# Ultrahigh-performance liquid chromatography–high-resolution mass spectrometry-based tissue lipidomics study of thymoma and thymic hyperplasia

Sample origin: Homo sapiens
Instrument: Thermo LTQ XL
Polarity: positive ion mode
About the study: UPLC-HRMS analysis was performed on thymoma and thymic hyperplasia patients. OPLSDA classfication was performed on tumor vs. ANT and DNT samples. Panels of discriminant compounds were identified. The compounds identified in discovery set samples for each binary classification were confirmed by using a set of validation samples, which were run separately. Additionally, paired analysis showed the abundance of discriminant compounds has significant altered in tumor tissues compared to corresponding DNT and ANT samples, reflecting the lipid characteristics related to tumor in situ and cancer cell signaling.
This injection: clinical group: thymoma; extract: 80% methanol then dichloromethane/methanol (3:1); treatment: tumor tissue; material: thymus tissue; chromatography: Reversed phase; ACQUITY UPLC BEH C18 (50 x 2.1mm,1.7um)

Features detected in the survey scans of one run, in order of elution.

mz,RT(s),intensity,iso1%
100.762,1053,1.2e5,-
909.784,1053,3.8e4,59
883.769,1053,2.7e4,54
906.817,1053,1.7e4,-
196.879,1053,1.7e4,-
904.863,1054,3.7e4,64
1104.925,1054,3.2e4,81
778.572,1054,3.0e4,36
496.338,1054,2.2e4,18
904.794,1055,2.7e4,67
860.805,1055,2.5e4,78
878.860,1055,2.5e4,-
103.111,1056,1.5e5,-
103.540,1056,3.2e4,-
886.819,1056,1.7e4,-
862.820,1058,8.7e4,55
480.306,1058,4.1e4,19
702.540,1058,2.3e4,38
888.835,1058,1.6e4,58
103.111,1058,1.5e5,-
890.849,1058,2.9e4,71
728.556,1058,1.3e4,36
132.101,1059,1.1e5,-
892.830,1059,6.7e4,64
836.804,1059,6.0e4,49
918.845,1059,4.4e4,57
984.891,1059,4.2e4,64
502.496,1059,2.5e4,29
946.876,1059,1.9e4,-
478.291,1059,1.5e4,30
866.815,1060,3.1e4,61
920.861,1061,3.1e4,58
504.306,1061,1.4e4,27
1010.908,1061,1.4e4,64
100.986,1062,2.0e4,-
116.143,1065,6.3e4,-
530.321,1065,2.0e4,-
913.838,1066,1.5e4,-
960.893,1067,1.3e5,54
103.653,1067,1.9e4,-
100.874,1068,2.8e4,-
986.907,1068,2.5e4,63
103.877,1068,2.3e4,-
100.762,1069,4.7e4,-
530.527,1072,8.2e4,28
240.268,1072,4.6e4,7
935.921,1072,1.9e4,74
266.284,1072,1.6e4,-
521.538,1073,1.6e4,33
864.834,1074,2.5e4,57
